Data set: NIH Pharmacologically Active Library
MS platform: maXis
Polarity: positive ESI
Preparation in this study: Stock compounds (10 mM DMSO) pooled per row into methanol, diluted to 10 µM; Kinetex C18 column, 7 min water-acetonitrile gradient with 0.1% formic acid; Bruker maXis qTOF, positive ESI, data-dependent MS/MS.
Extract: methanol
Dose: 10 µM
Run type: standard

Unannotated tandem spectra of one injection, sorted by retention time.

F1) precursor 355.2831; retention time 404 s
99.0620:43 133.1012:42 158.0665:33 177.0869:54 182.1927:39 193.0617:43 199.0197:29 202.0978:34 205.0940:38 215.1043:20 216.8828:38 238.0863:35 257.0389:35 257.1475:33 285.2112:40 355.2820:100

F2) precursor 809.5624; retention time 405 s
218.9926:32 275.9464:20 329.1119:28 335.7164:20 344.2305:31 344.9066:22 351.2864:26 379.1243:19 413.2670:21 453.2101:20 468.7563:27 469.3814:22 510.7057:19 528.7510:29 546.7930:29 589.3964:22 594.7577:19 607.8279:19 647.3035:26 691.6332:21 807.0444:27 809.5566:100

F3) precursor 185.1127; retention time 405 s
98.9570:35 100.9549:40 101.9473:52 108.0779:34 114.9566:100 118.9711:28 143.0822:39 157.0746:50 169.0695:49 169.0902:35

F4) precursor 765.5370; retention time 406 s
132.8465:10 158.9562:13 219.0399:9 277.9473:8 311.0949:11 319.8799:10 335.2501:8 343.2308:9 351.7420:12 360.9660:12 377.3247:10 400.3889:14 430.8947:9 467.9641:11 470.8275:8 479.1779:8 495.8154:10 601.1486:9 682.7325:11 684.7571:9 708.7134:10 765.5295:100

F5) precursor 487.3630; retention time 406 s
119.0320:13 159.9918:14 160.0471:19 160.9726:18 214.1655:20 228.1076:13 239.1780:15 275.8871:15 298.3684:25 335.1772:18 346.2056:13 348.3161:12 361.1702:17 361.6772:18 383.1736:15 385.1594:15 421.1992:15 428.4317:18 445.3676:24 447.3229:15 473.4786:13 487.3616:100

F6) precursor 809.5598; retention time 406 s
122.1003:55 197.0871:37 216.9270:48 226.9517:43 242.9171:39 282.1976:49 302.8165:34 318.2516:35 356.1794:38 360.1572:36 375.1511:37 385.1714:44 399.8753:39 409.3639:32 419.2163:39 431.2005:39 474.3235:58 488.3536:48 616.9504:40 621.2739:33 759.6160:41 809.5635:100

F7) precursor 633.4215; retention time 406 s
158.9626:22 160.9650:19 215.1804:22 226.9577:22 228.9621:34 255.2076:21 277.2012:18 350.8354:18 369.2071:18 374.3112:24 403.8094:18 427.8716:20 432.1393:20 448.1526:23 450.2576:22 453.7657:22 544.4084:19 563.3558:19 587.4125:21 592.3675:19 615.2805:19 633.4177:100

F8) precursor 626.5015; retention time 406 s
159.0591:100 160.0723:51 191.1280:41 222.7732:38 237.0373:44 258.8997:44 261.1013:40 283.9490:39 284.8318:42 311.3042:61 328.3219:55 337.9048:39 347.2211:46 352.7356:39 368.3557:89 371.2599:39 373.2452:42 433.3483:52 488.3272:42 521.2994:44 525.3563:39 623.4040:39

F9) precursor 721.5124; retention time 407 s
117.0920:6 177.1108:6 193.1530:5 246.0947:10 283.1278:5 313.1942:7 411.1941:6 429.1610:4 435.1939:4 454.0030:6 461.7629:6 462.3704:6 479.0253:5 492.7663:5 495.1683:5 525.2968:5 541.2318:4 574.9607:5 639.4029:7 685.4415:5 693.9648:5 721.5099:100

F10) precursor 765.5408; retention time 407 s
228.1375:15 242.8457:14 251.1474:13 259.1623:14 351.8874:14 357.7775:14 358.2219:14 359.2284:15 379.1051:16 456.7850:16 475.3730:14 487.2369:20 526.3192:14 528.9709:15 536.4267:16 561.3401:15 599.3295:17 638.7689:13 668.1605:15 733.8143:16 740.3312:13 765.5294:100

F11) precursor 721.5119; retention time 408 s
217.1034:5 227.9451:5 267.1695:5 274.1803:4 345.8129:5 367.1940:4 374.3289:4 425.1746:5 429.2103:4 442.2141:4 459.4048:6 481.0485:5 491.1326:4 496.8260:4 513.3675:5 515.3176:5 521.0899:4 551.7938:4 604.4565:4 719.4476:5 719.8357:4 721.5040:100

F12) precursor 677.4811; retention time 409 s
135.0949:5 178.9165:5 191.1196:4 283.1209:5 361.2758:4 362.7490:5 388.2197:5 390.2932:5 403.1333:5 411.9368:5 439.3140:5 481.2499:11 481.2783:4 483.2862:6 496.2715:4 506.2265:5 561.6747:5 649.1277:4 667.8412:5 674.0692:5 675.4204:5 677.4752:100

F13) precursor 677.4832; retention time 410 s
146.9169:5 171.0030:5 247.0103:4 285.1339:4 287.8966:5 305.0197:5 329.1336:4 364.9244:4 407.2641:5 424.1042:4 455.2080:4 467.9853:6 482.2594:5 509.0742:4 568.9864:6 599.0029:4 634.6804:5 659.7645:4 667.1933:4 672.9896:4 674.6740:4 677.4785:100

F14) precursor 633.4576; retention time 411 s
123.1140:3 179.0203:3 265.9540:3 302.1411:3 311.2525:3 325.7622:4 337.1693:3 395.3068:3 395.7976:4 418.1976:3 420.5168:3 425.1339:3 466.3503:3 471.4057:3 500.2788:3 518.8204:3 541.3748:3 604.3307:3 609.0353:3 611.7153:3 612.7988:3 633.4525:100

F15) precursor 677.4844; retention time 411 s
184.8810:6 257.1313:6 281.1650:8 289.1486:6 290.7844:9 300.1688:8 327.0208:7 328.9890:10 343.2635:7 358.2215:8 378.7715:9 389.1574:8 418.2220:7 434.1602:7 482.2670:7 487.8473:8 489.9509:8 521.2759:7 606.8466:6 664.4606:7 669.0707:9 677.4775:100

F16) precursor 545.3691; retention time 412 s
94.9900:85 99.0421:45 242.9199:65 268.8867:54 277.0318:67 295.1963:49 311.2946:46 358.7416:61 365.0307:74 369.1033:39 375.3010:49 427.3318:49 432.3704:43 438.8259:45 444.1958:61 486.0026:42 490.3299:46 505.3624:43 507.3644:55 520.3266:46 542.4590:57 545.3661:100

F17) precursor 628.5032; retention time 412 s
116.1075:54 133.0826:48 171.1097:37 177.1080:100 178.1053:48 178.1611:45 179.1162:42 187.7882:46 189.0176:40 219.1279:45 269.8929:42 304.8909:37 311.2911:40 335.2824:37 426.8917:47 478.4456:61 506.9296:48 545.3741:63 584.2755:39 625.4026:38 626.6426:57 626.9067:57

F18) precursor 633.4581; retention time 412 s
122.0892:3 134.0903:3 158.9660:3 185.8973:3 226.9483:3 290.2720:3 313.2325:4 332.9902:3 361.8849:3 386.2220:3 393.7490:3 412.8419:4 437.2410:3 511.4478:4 515.5703:3 539.2187:3 572.3571:3 582.9290:3 593.4813:3 629.9003:3 631.0397:3 633.4521:100

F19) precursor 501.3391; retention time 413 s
149.1350:25 158.9585:24 186.8837:22 187.0710:22 195.1162:22 208.0977:28 226.9663:26 242.2533:19 265.7982:24 269.2196:28 277.9734:30 280.7946:28 283.9352:20 304.3628:21 319.1974:20 379.3217:21 393.3226:25 428.2580:53 433.1884:35 498.3796:44 498.4996:30 501.3344:100

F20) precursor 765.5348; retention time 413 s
133.0827:38 158.9559:34 178.9989:34 244.1343:35 307.9778:43 316.2481:54 341.1537:43 356.8553:34 369.2295:52 387.2357:53 395.3542:34 403.2170:39 417.9858:32 429.2966:36 469.7045:44 471.2155:35 483.2946:39 497.4114:33 526.1085:38 698.8435:34 715.9688:35 765.5268:100

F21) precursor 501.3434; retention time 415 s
109.1004:68 119.0297:50 135.1134:56 147.1196:61 165.0767:73 167.9945:88 184.8921:68 188.1457:100 229.8904:55 270.1939:62 271.0255:61 273.2616:64 325.2919:58 328.3721:58 343.1309:53 345.2292:58 360.3797:80 369.7156:64 373.2718:70 415.7104:89 427.6983:55 433.1822:97

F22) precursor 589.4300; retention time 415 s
84.9978:26 116.0668:20 117.0919:19 144.9213:14 217.1525:14 310.0563:16 317.1373:13 318.2016:18 356.9570:14 391.2059:15 406.7300:11 453.2481:15 471.9030:15 478.0758:12 480.1844:13 491.1243:13 543.4656:14 551.4179:12 569.9933:12 581.0375:14 587.4216:14 589.4262:100

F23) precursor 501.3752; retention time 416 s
62.9675:6 124.0877:7 156.9399:6 182.8865:5 184.8919:5 233.0883:5 238.8977:6 278.0101:6 284.7979:6 299.9104:8 300.8590:8 300.8867:9 305.1698:6 345.0545:6 393.7295:6 397.1690:9 399.1946:5 440.7628:6 441.0888:7 463.3165:5 499.3503:5 501.3745:100

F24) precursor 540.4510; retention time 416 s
70.9764:55 109.1004:49 111.9820:54 116.0990:52 132.0058:53 133.0943:72 177.1160:100 191.1801:49 231.1264:52 275.1666:41 302.1551:47 320.1253:56 327.2261:41 365.1791:51 416.9816:46 471.0386:45 493.3184:47 496.2538:46 503.2841:45 537.3490:48 538.3247:57 538.3910:41

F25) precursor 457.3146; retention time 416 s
111.8935:88 133.1034:90 157.9889:88 163.1541:90 165.0843:84 185.1329:64 208.0203:74 235.1989:66 242.8207:76 251.0810:100 255.0612:64 261.1751:81 293.2061:72 298.7740:76 311.8147:66 316.2164:74 325.1053:69 348.9773:71 360.2437:64 384.0660:66 424.7807:74 455.3353:100

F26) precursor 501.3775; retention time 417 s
175.0690:5 182.0853:4 184.8819:6 199.1039:4 248.1220:4 249.1608:6 294.7554:4 297.7393:5 305.1597:4 306.1573:4 344.9694:4 360.1077:4 361.3476:4 415.4588:4 418.1285:4 476.5755:4 485.7395:4 493.8667:4 494.5392:4 495.9744:4 498.5576:4 501.3734:100

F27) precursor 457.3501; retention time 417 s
54.0154:9 146.9941:7 158.9861:10 164.0859:8 172.9894:6 184.8838:6 186.0874:8 186.8919:8 227.1644:6 235.0463:8 249.1074:8 256.0679:9 263.1635:7 281.7795:6 284.1734:7 288.8665:8 290.0924:6 344.2267:7 364.3884:7 394.1403:8 455.3310:8 457.3459:100

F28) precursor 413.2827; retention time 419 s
48.0585:83 95.0832:98 134.1020:77 138.1332:81 159.1143:91 165.0819:66 185.9572:62 191.0151:70 214.1072:89 217.0969:83 229.9117:59 265.1402:60 281.0751:68 293.0733:83 295.2034:74 299.9381:83 303.9327:79 351.1075:68 371.2520:68 382.1884:59 410.2582:60 411.1900:100

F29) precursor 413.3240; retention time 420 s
107.9724:10 135.0995:9 151.1007:14 160.1226:12 160.1855:14 162.9000:9 188.1430:10 210.1328:11 212.1457:13 215.2590:10 220.8965:16 239.1316:14 258.1826:9 272.2360:9 280.0149:11 295.1930:11 301.1077:12 301.1388:14 311.1929:13 351.2080:10 371.2135:17 413.3195:100

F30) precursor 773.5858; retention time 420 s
129.9761:28 184.8892:60 214.0052:35 216.9238:30 219.1731:100 231.1748:28 235.1165:38 235.9444:28 242.8300:33 303.1589:28 305.1865:33 358.0371:33 370.7765:30 413.2508:41 446.7376:44 451.2292:33 480.3503:30 500.7956:28 584.9158:30 719.4940:33 771.4800:28 773.5769:90

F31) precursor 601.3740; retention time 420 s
107.0458:58 150.0529:44 178.0735:46 184.8730:53 204.1857:39 231.8259:46 267.1239:100 301.1457:48 302.2900:51 344.0828:52 350.1011:40 387.8277:39 404.3371:46 415.1617:49 416.1732:45 457.3508:60 507.2526:45 529.7034:58 549.8178:58 567.3875:47 598.3502:46 599.4120:40

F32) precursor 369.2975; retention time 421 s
56.9733:63 109.1004:69 131.0015:85 141.9606:76 158.9711:61 164.1063:61 175.1164:69 200.0712:81 212.8449:63 218.0128:64 258.7841:32 264.3013:68 282.1271:68 307.9361:47 308.2016:66 309.2087:47 311.3018:24 324.3269:58 353.1578:100 355.2255:59 356.0964:76 369.2978:81

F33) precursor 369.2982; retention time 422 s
144.9189:17 152.0957:17 159.0766:16 163.1084:20 170.0310:14 185.1275:19 189.2011:15 190.8913:15 199.9812:20 210.1184:16 217.1555:10 229.1186:14 237.1566:16 238.1201:13 259.2327:14 262.8827:12 280.1148:10 299.1767:18 311.7972:9 334.2484:11 354.1835:20 369.2941:100

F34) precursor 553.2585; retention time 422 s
188.1482:9 212.9147:10 243.0472:9 260.9179:8 268.1302:9 285.0984:13 313.1685:8 314.2058:8 333.2811:9 343.2969:8 355.1731:8 370.7267:9 419.1781:8 419.1929:11 471.2548:8 483.2731:8 534.7360:9 537.4827:8 550.6336:8 551.3442:9 551.4385:9 553.2554:100

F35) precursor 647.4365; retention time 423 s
114.0875:21 137.0102:15 163.1363:15 226.9515:18 227.1314:16 255.9297:15 263.1313:19 320.2500:19 336.8004:16 337.0781:19 360.7729:15 369.2527:19 396.1187:18 412.0621:16 443.4371:19 447.7563:14 506.2982:16 606.4597:16 612.4199:20 622.3455:18 645.4009:16 647.4301:100

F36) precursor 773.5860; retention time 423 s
117.0941:23 163.1084:17 194.9969:18 203.1394:19 219.1741:100 222.1822:24 247.0478:19 285.1104:19 298.1379:23 346.7796:22 378.2993:19 413.3601:22 441.2729:21 453.2694:21 469.4073:24 497.3763:19 533.7147:17 554.2699:19 611.1399:19 751.5074:21 771.4840:18 773.5825:37

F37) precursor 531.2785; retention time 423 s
58.0905:41 107.8483:34 119.0850:100 120.0884:44 128.9502:38 135.0802:79 150.0846:36 172.1162:47 175.0296:49 231.1295:47 264.1493:44 296.8608:45 323.2025:35 328.8231:38 359.2245:34 381.2472:42 392.3209:33 415.1912:36 451.2503:44 486.3979:36 493.3318:50 529.2684:35

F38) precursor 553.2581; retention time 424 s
115.9564:14 177.1028:10 215.0284:8 233.1157:8 233.1491:8 239.1439:9 261.1140:9 276.7008:7 281.0598:8 285.1205:9 285.1541:9 289.1847:10 299.0389:10 317.2083:10 327.1541:8 410.8549:11 420.3211:9 469.1140:7 492.9163:8 549.8318:8 551.3058:19 553.2514:100

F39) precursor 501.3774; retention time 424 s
109.9649:5 187.1505:6 197.0143:7 203.8474:6 238.8793:5 287.8493:7 299.0768:5 340.7717:6 372.0423:5 397.8358:7 452.4180:7 455.1230:5 457.2741:6 465.2593:6 484.1924:5 489.3434:6 494.9599:5 497.6609:5 498.3622:5 498.5043:6 499.3579:5 501.3719:100

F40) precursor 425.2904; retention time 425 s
109.1025:33 135.1134:33 136.8262:49 147.1220:38 155.0704:34 163.9381:44 173.1361:37 191.9460:39 198.1194:35 217.1878:41 227.0564:41 232.8362:36 234.1470:35 261.1880:36 304.1130:36 314.2163:36 366.2030:38 409.3031:40 409.3675:34 422.3107:37 423.3707:40 425.2877:100

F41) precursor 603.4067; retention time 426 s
107.9621:20 129.9829:22 137.0987:18 162.1235:17 171.0030:16 184.8852:24 219.9184:18 246.0665:24 250.0539:19 275.2096:20 349.0368:25 361.3212:18 367.3390:20 423.1660:17 475.1949:24 486.4242:22 487.3113:24 523.4052:27 551.3076:23 564.4377:19 569.3568:20 603.4035:100

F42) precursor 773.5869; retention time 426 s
94.9939:18 184.8854:17 219.1753:100 219.2194:21 220.1734:16 261.1397:16 275.2195:14 284.9995:18 287.1894:18 303.2112:16 325.1807:20 333.2593:17 352.7951:15 418.3036:16 441.2719:18 607.6856:20 620.3361:20 677.8831:17 694.1427:14 716.4434:16 739.9518:15 773.5761:28

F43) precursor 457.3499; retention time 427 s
109.1045:19 142.1622:21 146.0905:22 157.1768:17 177.1159:15 189.1571:21 197.1567:23 198.0352:18 216.1183:17 228.0772:16 232.1077:15 240.1236:16 242.1294:19 260.1819:15 284.2404:15 314.2091:15 373.0409:16 376.0764:17 387.2279:16 452.2738:16 454.2230:18 457.3489:100

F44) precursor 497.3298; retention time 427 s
107.9578:67 112.8725:68 158.9635:90 163.0294:72 163.1082:73 191.1745:70 201.1170:67 203.1005:87 225.1379:82 241.1255:67 279.1128:73 281.1983:68 284.2169:73 304.1441:68 313.1843:80 336.3146:80 367.1290:75 374.6727:68 411.2591:100 413.2627:70 495.2032:77 495.5045:80

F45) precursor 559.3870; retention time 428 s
100.0768:64 113.0650:61 121.1014:84 129.8557:77 139.0304:70 149.0936:80 177.1370:63 208.0402:66 212.1368:58 215.0894:64 224.9497:100 316.2338:59 323.2021:69 377.7261:70 435.3094:56 495.0480:64 513.4030:78 515.4254:81 535.3754:84 537.3483:86 545.4110:97 556.5912:69

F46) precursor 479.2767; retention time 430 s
123.1183:31 128.9545:23 177.0734:31 193.9835:32 226.2531:24 273.1889:28 294.2325:28 312.2609:29 321.3798:22 327.2690:23 379.1937:26 393.3145:24 394.2072:23 407.1713:22 408.2122:23 408.8196:26 422.1998:21 438.3046:24 441.2849:26 477.2836:22 477.3271:21 479.2719:100

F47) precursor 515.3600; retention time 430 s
109.0962:83 111.1158:91 119.0882:85 122.0957:67 131.0834:100 143.0154:67 151.0467:93 233.1428:78 242.8391:70 245.1803:80 247.1946:83 261.1684:70 268.1136:81 310.3014:91 346.1790:70 364.8061:69 409.0410:80 420.3288:78 439.2650:85 455.2032:85 484.2926:89 501.3966:87

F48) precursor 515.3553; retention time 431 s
123.1095:15 124.9471:20 184.8810:20 190.0478:19 197.9708:27 252.8691:19 281.0448:15 281.1216:19 297.0938:15 313.1022:15 341.1573:23 341.3265:21 388.7216:15 448.2109:23 464.0749:26 476.1408:19 477.3229:15 509.7792:15 513.3176:29 513.4095:15 513.5205:19 515.3545:100

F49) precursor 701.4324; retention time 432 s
184.8891:38 226.9453:79 269.8209:31 273.2483:36 302.1445:40 345.6794:32 356.1488:31 359.8809:39 390.2772:34 393.8280:32 393.9465:62 428.3404:33 495.2652:32 533.3005:35 585.4354:45 619.3892:38 619.5675:32 644.3541:32 654.8958:39 698.9827:32 699.4116:36 701.4336:100

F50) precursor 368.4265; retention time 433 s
59.9221:100 91.0624:92 98.9807:83 100.1067:86 109.1004:66 112.1125:66 124.1098:88 128.0611:59 176.9888:66 184.8891:34 196.8606:44 212.1514:53 217.9980:54 238.1199:71 254.1558:68 267.0067:56 268.9748:73 285.0128:47 300.0723:46 328.2601:46 333.2773:73 348.1484:53

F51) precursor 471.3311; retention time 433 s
95.0832:94 121.0051:59 121.1059:86 133.0598:52 163.0015:80 243.2085:56 253.0844:69 263.1828:56 271.1827:58 296.0484:92 303.1314:52 314.2867:56 322.2547:56 345.1652:100 349.9370:70 361.2227:52 383.2744:58 416.8351:53 444.8294:70 453.4089:52 466.4018:50 469.2878:70

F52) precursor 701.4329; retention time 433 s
125.0139:44 155.1075:36 158.0864:41 163.9023:47 176.0843:49 226.9483:36 250.1797:47 251.1755:38 313.2044:43 346.7942:43 356.1563:43 401.2212:42 433.6709:41 489.8275:38 496.2580:46 608.8094:38 645.3427:38 646.3514:59 683.3453:40 699.0068:43 699.4518:37 701.4379:100

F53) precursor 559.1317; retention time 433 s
84.9372:81 107.0848:97 170.9144:73 177.1927:88 185.1192:97 186.2177:70 194.0224:91 203.1460:90 213.1586:93 214.1215:76 225.2156:70 226.9633:71 275.9330:83 314.1844:100 319.2426:68 325.1769:83 367.7890:88 381.3091:66 471.4230:70 499.3399:75 517.3615:76 556.3521:73

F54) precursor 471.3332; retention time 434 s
107.9703:36 119.0753:36 135.1180:31 137.1150:35 149.0913:30 203.1772:30 211.1467:26 217.1144:33 229.1938:24 267.0719:25 273.2484:32 295.2408:24 343.1419:30 396.3840:36 409.1017:24 411.0929:25 426.3574:32 433.3561:39 455.3353:26 468.4358:32 468.5537:26 471.3262:100

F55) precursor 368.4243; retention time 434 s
51.0724:19 65.0921:13 123.1118:17 131.0789:16 153.0101:19 156.0907:14 167.0825:18 173.0994:15 195.0969:18 197.1149:29 205.0255:14 230.1832:13 251.9712:18 269.2198:14 274.7640:15 298.0656:18 299.1697:15 311.3018:19 326.1792:23 329.9754:20 366.2259:13 368.4242:100

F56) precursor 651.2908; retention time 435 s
99.1195:7 112.1133:20 113.1138:6 160.9636:6 173.1335:7 194.1030:6 218.0138:16 219.0157:6 220.0063:18 220.0483:7 255.9202:6 258.1539:6 298.0733:100 299.0785:17 300.0708:79 301.0736:9 302.0686:19 367.1335:34 368.1335:8 369.1291:26 648.4471:9 649.4323:8

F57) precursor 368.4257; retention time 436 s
105.0290:16 105.0718:19 112.1105:14 121.0534:14 153.1703:15 158.1866:16 167.0260:17 167.0543:18 174.1302:14 216.8712:14 220.0277:19 228.1766:14 235.0770:14 240.1300:14 250.9634:15 259.8644:17 284.9996:15 289.1239:14 339.0214:13 352.2534:15 366.3555:15 368.4237:100

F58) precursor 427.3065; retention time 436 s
147.1004:74 151.0273:61 157.0147:54 173.1178:49 175.1481:48 176.0977:74 184.9894:66 203.1490:62 204.1715:52 211.0745:77 217.1116:51 222.9484:39 238.1263:38 246.2227:46 270.2169:48 305.8058:69 331.1806:77 364.2670:64 376.7911:100 383.2708:44 384.2417:56 424.4158:67

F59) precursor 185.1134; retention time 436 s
98.9590:25 113.9622:22 116.9649:24 126.9689:37 129.0700:39 140.0628:36 142.0603:49 144.0792:29 144.1126:26 145.1011:43 147.0545:32 155.0580:100 159.0972:22 166.0576:35 169.0754:41 170.0667:31 170.0933:35

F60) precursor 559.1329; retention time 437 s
186.9001:42 225.0484:44 228.0382:56 249.1577:45 278.7872:42 316.1846:41 318.0170:49 362.3548:42 368.0603:58 374.7191:42 395.2951:60 437.4221:40 445.0144:44 467.9981:45 479.3692:42 483.3693:40 489.1013:42 516.2668:43 556.6763:47 557.3340:41 557.4750:42 559.1328:100
